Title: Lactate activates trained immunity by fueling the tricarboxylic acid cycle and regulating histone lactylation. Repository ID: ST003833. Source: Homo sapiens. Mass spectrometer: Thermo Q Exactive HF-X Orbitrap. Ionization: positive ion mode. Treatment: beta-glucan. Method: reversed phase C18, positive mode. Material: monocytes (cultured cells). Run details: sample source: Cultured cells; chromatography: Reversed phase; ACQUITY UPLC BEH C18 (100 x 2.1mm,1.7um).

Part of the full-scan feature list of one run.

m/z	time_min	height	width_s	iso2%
378.0943	2.51	2.1e4	9	-
297.1375	2.53	4.1e4	10	-
238.0838	2.53	3.7e4	4	-
245.1494	2.53	3.4e4	18	-
279.1336	2.53	1.8e4	5	-
263.0693	2.54	7.2e4	11	-
197.0592	2.54	5.1e4	5	-
380.0330	2.54	2.6e4	6	-
318.1655	2.54	2.1e4	5	-
217.1546	2.55	2.6e5	13	-
327.1216	2.55	1.1e5	6	-
158.0812	2.55	6.6e4	16	-
226.0709	2.55	4.3e4	8	-
276.1439	2.55	3.0e4	6	-
201.1234	2.55	2.0e4	10	-
317.0950	2.55	1.8e4	5	-
367.1495	2.57	2.1e5	6	-
243.0974	2.57	1.3e5	6	-
197.0922	2.57	2.9e4	9	-
181.9872	2.58	1.9e5	27	-
323.0688	2.58	1.2e5	5	-
294.1445	2.58	7.3e4	5	-
166.0725	2.58	6.3e4	7	-
363.1215	2.58	3.0e4	5	-
165.0659	2.58	1.9e4	12	-
324.0666	2.58	1.8e4	3	-
371.1064	2.59	5.8e4	7	-
338.1184	2.60	4.1e4	4	-
293.0876	2.60	2.0e4	6	-
310.1756	2.62	1.6e5	13	-
244.1290	2.62	5.8e4	4	-
267.1336	2.62	4.7e4	6	-
281.1128	2.62	2.8e4	6	-
328.1150	2.62	2.3e4	7	-
241.1181	2.62	2.1e4	18	-
238.1437	2.62	1.8e4	32	-
174.1130	2.63	3.2e5	3	-
166.0815	2.63	2.2e5	2	-
166.0776	2.63	5.6e4	10	-
172.0604	2.63	2.0e4	35	-
181.0639	2.63	1.9e4	5	-
304.1498	2.63	1.7e4	14	-
166.0816	2.65	3.0e5	4	-
166.0766	2.65	6.5e4	4	-
267.0971	2.65	5.6e4	4	-
158.9978	2.65	1.6e4	76	-
278.1052	2.66	3.3e5	9	3
166.0972	2.66	7.6e4	7	-
253.5720	2.66	4.9e4	4	-
166.6781	2.66	2.8e4	8	-
259.1284	2.66	2.7e4	7	-
287.0757	2.66	8.7e4	3	-
214.1186	2.66	4.0e4	12	-
294.5983	2.66	2.4e4	6	-
283.1033	2.66	1.7e4	12	-
165.9407	2.68	1.7e5	3	-
262.1645	2.68	1.1e5	5	-
166.1239	2.68	6.6e4	5	-
272.1236	2.68	6.1e4	5	-
166.0463	2.68	5.2e4	7	-
181.0638	2.68	3.2e4	3	-
378.1322	2.68	2.5e4	5	-
376.1707	2.68	2.0e4	9	-
151.0614	2.68	1.8e4	6	-
210.9596	2.68	1.8e4	64	-
167.0839	2.69	1.7e5	5	17
334.0879	2.70	5.1e4	5	-
233.0951	2.70	2.0e4	4	-
273.1441	2.71	2.1e5	5	-
188.0683	2.71	7.4e4	8	-
158.0899	2.71	4.7e4	8	-
200.0917	2.71	4.3e4	8	-
297.0288	2.71	3.2e4	8	-
266.0106	2.71	3.1e4	8	-
152.0568	2.71	3.1e4	12	-
290.1341	2.71	3.1e4	4	-
165.4978	2.71	2.9e4	7	-
166.6770	2.71	2.6e4	8	-
248.1490	2.71	2.6e4	7	-
251.0236	2.71	2.5e4	7	-
265.0027	2.71	2.4e4	8	-
268.1177	2.71	2.2e4	11	-
188.0006	2.71	2.0e4	29	-
364.0379	2.71	1.7e4	4	-
293.1161	2.71	1.6e4	3	-
167.0839	2.72	2.0e5	3	-
215.1389	2.72	9.0e4	15	-
311.1268	2.72	7.3e4	4	-
370.1617	2.72	6.9e4	6	-
181.0640	2.72	5.9e4	3	-
247.1286	2.72	4.7e4	8	-
251.0772	2.72	3.9e4	7	-
165.4960	2.72	3.8e4	6	-
150.0630	2.72	3.4e4	8	-
237.0867	2.72	2.8e4	6	-
283.0132	2.72	2.6e4	8	-
253.1544	2.72	2.2e4	7	-
182.0925	2.72	2.1e4	114	-
176.1135	2.72	2.0e4	8	-
199.9434	2.72	1.8e4	18	-
166.6794	2.73	3.6e4	6	-
220.1078	2.73	3.4e4	5	-
169.0356	2.73	1.7e4	3	-
365.1272	2.74	4.9e4	4	-
252.1088	2.74	3.2e4	7	-
186.1126	2.74	3.0e4	8	-
265.0791	2.74	2.6e4	4	-
202.1437	2.74	2.1e4	12	-
281.0877	2.74	2.1e4	5	-
257.0916	2.74	2.0e4	5	-
219.1339	2.75	1.1e5	8	-
180.1382	2.75	2.3e4	6	-
364.6673	2.75	1.9e4	2	-
208.1332	2.76	1.6e5	12	-
307.0789	2.76	7.0e4	3	-
223.0824	2.76	3.0e4	10	-
251.0906	2.76	2.9e4	9	-
270.5930	2.76	2.4e4	5	-
246.1335	2.76	2.1e4	9	-
230.1386	2.78	1.1e5	8	-
376.1012	2.79	4.3e4	4	-
221.0921	2.80	1.5e5	9	4
276.1803	2.80	1.3e5	6	-
274.1646	2.80	2.2e4	17	-
216.0793	2.80	1.9e4	6	-
176.0376	2.80	1.9e4	7	-
172.0969	2.81	7.9e4	12	-
206.0482	2.81	2.8e4	8	-
222.1157	2.81	2.4e4	8	-
272.1603	2.81	2.1e4	8	-
208.1003	2.83	2.9e5	9	5
190.9876	2.83	1.6e5	36	-
299.0816	2.83	1.4e5	5	-
203.1391	2.83	1.0e5	8	-
282.1194	2.83	7.7e4	8	-
276.1225	2.83	4.3e4	5	-
180.0882	2.83	1.9e4	6	-
265.8129	2.85	6.9e4	4	-
262.1396	2.85	5.6e4	9	-
257.0590	2.85	3.4e4	5	-
154.0611	2.85	1.7e4	16	-
281.1493	2.88	2.4e5	5	-
201.6393	2.88	9.2e4	5	-
310.1281	2.88	7.5e4	8	-
255.1338	2.88	5.2e4	5	-
374.1974	2.88	4.6e4	4	-
273.0902	2.88	2.6e4	8	-
328.1387	2.90	2.8e5	8	-
267.1272	2.90	1.3e5	12	-
295.1286	2.90	8.1e4	8	-
249.1266	2.90	5.5e4	8	-
219.0189	2.90	3.6e4	30	-
235.0660	2.90	2.4e4	4	-
270.1082	2.90	1.8e4	4	-
390.1866	2.90	1.8e4	6	-
394.1275	2.92	2.9e5	5	4
253.0930	2.92	5.9e4	9	-
245.0589	2.92	2.0e4	6	-
302.1707	2.92	1.8e4	5	-
192.1384	2.93	6.4e4	21	-
380.1482	2.93	4.0e4	8	-
227.1026	2.94	4.8e4	5	-
305.0799	2.94	3.4e4	6	-
348.1220	2.94	2.3e4	6	-
246.1447	2.95	6.8e4	6	-
233.1495	2.95	6.8e4	7	-
257.1130	2.95	2.4e4	8	-
281.1064	2.95	1.9e4	4	-
287.1655	2.95	1.7e4	3	-
189.1235	2.96	8.8e4	8	-
261.1443	2.96	3.2e4	7	-
290.1344	2.96	2.0e4	8	-
267.1085	2.97	2.8e5	9	-
280.1177	2.97	2.5e5	7	-
330.1656	2.97	5.7e4	9	-
307.1584	2.97	5.5e4	8	-
188.0919	2.97	3.0e4	18	-
230.1022	2.97	2.5e4	10	-
217.9873	2.97	1.7e4	9	-
218.9951	2.97	1.6e4	7	-
333.1554	2.99	4.3e4	5	-
235.9977	2.99	2.6e4	8	-
361.1060	2.99	1.7e4	6	-
260.1600	3.01	1.7e5	7	-
209.1285	3.01	7.9e4	7	-
352.1499	3.01	5.5e4	7	-
354.0783	3.01	3.1e4	6	-
242.1498	3.01	1.7e4	6	-
223.1074	3.04	1.8e5	8	-
198.1182	3.04	1.2e5	7	-
186.0761	3.04	8.8e4	8	-
237.1232	3.04	6.6e4	8	-
185.0422	3.04	6.1e4	7	-
169.0972	3.04	5.0e4	10	-
276.1682	3.04	3.7e4	5	-
220.0965	3.04	2.8e4	8	-
328.2225	3.04	2.6e4	8	-
163.0602	3.04	1.7e4	9	-
194.6258	3.04	1.6e4	5	-
203.9717	3.04	1.6e4	7	-
306.1444	3.04	1.6e4	6	-
229.1545	3.07	2.1e5	8	-
321.0840	3.07	4.6e4	8	-
223.0821	3.07	4.5e4	8	-
154.0863	3.07	4.4e4	10	-
157.1336	3.07	3.0e4	6	-
305.0552	3.09	2.5e5	7	-
184.0969	3.09	2.1e5	7	-
226.1259	3.09	1.9e5	7	-
219.8959	3.09	1.4e5	5	-
320.0422	3.09	1.3e5	7	-
258.0735	3.09	1.3e5	7	-
221.1157	3.09	1.0e5	7	-
291.0396	3.09	9.2e4	7	-
292.0473	3.09	7.3e4	7	-
276.0750	3.09	6.8e4	7	-
279.1335	3.09	6.1e4	8	-
220.3381	3.09	5.9e4	5	-
322.0425	3.09	5.6e4	7	-
333.0612	3.09	5.5e4	7	-
258.0646	3.09	5.3e4	7	-
318.1655	3.09	5.1e4	9	-
274.0368	3.09	4.5e4	7	-
273.0291	3.09	4.2e4	7	-
290.0811	3.09	4.0e4	7	-
371.0057	3.09	4.0e4	8	-
273.6474	3.09	3.4e4	7	-
309.0056	3.09	3.2e4	8	-
317.0391	3.09	3.0e4	7	-
333.1764	3.09	2.8e4	7	-
214.1439	3.09	2.6e4	12	-
250.1297	3.09	2.5e4	8	-
192.0325	3.09	2.2e4	7	-
317.1815	3.09	2.0e4	9	-
315.0400	3.09	2.0e4	5	-
324.0378	3.09	1.9e4	5	-
334.0693	3.09	1.7e4	5	-
225.1248	3.09	1.6e4	8	-
315.0634	3.09	1.6e4	7	-
195.1229	3.11	8.6e4	37	-
249.1265	3.11	8.3e4	7	-
202.1438	3.11	8.1e4	7	-
171.1128	3.11	5.7e4	7	-
345.1945	3.11	5.5e4	5	-
180.0881	3.11	5.1e4	7	-
252.1592	3.11	4.8e4	16	-
214.1073	3.11	3.1e4	8	-
196.0969	3.11	2.7e4	19	-
299.1709	3.11	2.6e4	7	-
168.0656	3.11	2.3e4	141	-
188.0377	3.11	2.2e4	7	-
224.6311	3.11	1.9e4	7	-
320.2062	3.11	1.8e4	5	-
233.1494	3.13	2.9e5	6	-
312.1298	3.13	2.3e5	6	-
286.1394	3.13	9.2e4	7	-
346.6805	3.13	3.1e4	5	-
254.1173	3.13	2.9e4	8	-
240.1804	3.13	2.6e4	25	-
188.1282	3.13	2.2e4	7	-
367.1970	3.13	1.7e4	8	-
346.9312	3.13	1.7e4	6	-
263.1677	3.16	3.2e5	7	-
308.0906	3.16	7.8e4	11	-
244.0814	3.16	2.9e4	7	-
261.1443	3.17	1.7e5	6	-
243.1338	3.17	1.2e5	6	-
385.1121	3.17	5.1e4	7	-
280.9039	3.17	2.7e4	126	-
229.1182	3.17	2.5e4	20	-
201.1235	3.17	2.1e4	10	-
216.1231	3.18	4.4e4	7	-
177.9672	3.18	4.3e4	262	-
227.1026	3.18	2.7e4	7	-
176.1070	3.18	2.5e4	4	-
356.1197	3.18	2.2e4	6	-
268.1037	3.18	2.1e4	6	-
231.1425	3.18	2.0e4	3	-
217.9540	3.18	1.8e4	114	-
309.1659	3.19	1.2e5	5	-
304.1500	3.19	2.1e4	5	-
359.1032	3.19	2.1e4	5	-
246.0906	3.19	1.8e4	4	-
156.1020	3.21	3.2e4	16	-
325.1026	3.21	2.2e4	3	-
256.0749	3.21	1.8e4	6	-
204.0326	3.22	1.4e5	6	-
313.1213	3.22	1.3e5	6	-
176.0377	3.22	1.1e5	6	-
204.1231	3.22	8.1e4	14	-
306.9804	3.22	2.3e4	5	-
288.9698	3.22	2.1e4	6	-
344.1811	3.22	1.6e4	6	-
258.1447	3.24	5.7e4	6	-
394.1638	3.24	2.5e4	5	-
309.6760	3.24	2.2e4	6	-
226.1186	3.24	2.1e4	7	-
325.1138	3.24	2.0e4	10	-
304.1863	3.24	2.0e4	5	-
157.0497	3.25	4.3e4	6	-
205.1627	3.25	3.8e4	6	-
334.1393	3.25	3.2e4	6	-
252.6367	3.25	2.5e4	5	-
244.1542	3.25	1.9e4	6	-
202.1439	3.27	1.4e5	6	-
359.0449	3.27	1.2e5	5	-
284.5987	3.27	3.9e4	5	-
334.1605	3.27	3.7e4	6	-
333.5870	3.27	3.6e4	6	-
237.6497	3.27	3.6e4	6	-
351.5626	3.27	2.6e4	5	-
156.1384	3.27	1.7e4	8	-
196.1082	3.29	2.1e5	6	-
228.6627	3.29	1.0e5	5	-
283.1398	3.29	3.6e4	13	-
356.1925	3.29	2.3e4	6	-
220.0734	3.29	2.1e4	5	-
397.2185	3.30	1.5e5	5	-
334.1681	3.30	4.4e4	6	-
214.1186	3.30	3.2e4	4	-
246.1447	3.30	2.6e4	6	-
290.1596	3.30	2.3e4	5	-
301.1905	3.30	2.1e4	7	-
219.1339	3.30	1.7e4	5	-
253.1181	3.32	2.8e5	5	-
251.1137	3.32	2.8e5	9	-
216.0866	3.32	2.6e5	6	-
393.6978	3.32	5.1e4	4	-
173.0288	3.32	3.8e4	140	-
368.1197	3.32	3.3e4	6	-
297.1680	3.32	3.0e4	10	-
384.1776	3.32	2.3e4	5	-
198.0763	3.32	1.8e4	9	-
273.1555	3.32	1.7e4	4	-
209.1222	3.34	3.0e5	6	6
191.0894	3.34	2.9e5	5	-
206.0480	3.34	7.7e4	6	-
367.1495	3.34	5.1e4	6	-
280.1288	3.34	4.2e4	5	-
323.0727	3.34	2.6e4	4	-
305.1653	3.34	2.2e4	5	-
270.5929	3.34	1.8e4	5	-
158.0839	3.36	7.6e4	6	-
321.1651	3.36	2.5e4	6	-
373.1393	3.36	2.5e4	10	-
370.5445	3.36	2.4e4	3	-
364.1341	3.36	1.9e4	6	-
288.0395	3.36	1.8e4	93	-
343.1107	3.36	1.6e4	6	-
160.0758	3.37	1.8e5	5	-
206.0947	3.37	1.6e5	5	9
227.0790	3.37	8.7e4	5	-
174.0914	3.37	8.4e4	5	-
170.0601	3.37	8.4e4	5	-
189.0681	3.37	6.1e4	5	-
258.0084	3.37	5.7e4	5	-
339.0548	3.37	4.7e4	4	-
175.0867	3.37	3.5e4	5	-
203.0817	3.37	3.4e4	5	-
157.0762	3.37	3.4e4	5	-
221.1034	3.37	3.3e4	4	-
262.1184	3.37	3.1e4	4	-
235.1076	3.37	2.6e4	5	-
213.9591	3.37	2.6e4	83	-
305.0215	3.37	2.2e4	3	-
219.0762	3.37	2.2e4	5	-
235.9977	3.37	1.8e4	5	-
295.1648	3.38	1.4e5	5	-
221.0920	3.38	1.0e5	6	-
161.9815	3.38	9.1e4	174	-
296.1349	3.38	3.6e4	4	-
251.1025	3.38	3.3e4	6	-
177.0786	3.38	3.2e4	5	-
158.0602	3.38	2.9e4	5	-
237.0868	3.38	2.7e4	5	-
324.6526	3.38	2.6e4	6	-
335.1809	3.38	2.6e4	7	-
235.9766	3.38	2.4e4	4	-
304.0135	3.38	2.0e4	3	-
218.9949	3.38	2.0e4	3	-
274.1524	3.38	1.8e4	4	-
240.0978	3.39	1.1e5	4	-
333.6761	3.39	8.8e4	4	-
164.9801	3.39	5.1e4	178	-
165.0547	3.39	5.0e4	5	-
192.0656	3.39	3.5e4	6	-
215.9481	3.39	3.2e4	144	-
259.2013	3.39	3.1e4	4	-
310.1758	3.39	2.5e4	14	-
282.5076	3.39	2.5e4	5	-
377.2027	3.39	2.4e4	5	-
342.1703	3.39	2.0e4	4	-
174.0550	3.39	1.9e4	5	-
178.0863	3.41	7.6e4	5	-
195.1130	3.41	3.4e4	5	-
294.1445	3.41	2.4e4	5	-
197.1285	3.41	2.4e4	5	-
382.8896	3.42	6.7e4	5	-
286.1759	3.42	5.6e4	5	-
168.0768	3.42	2.6e4	117	-
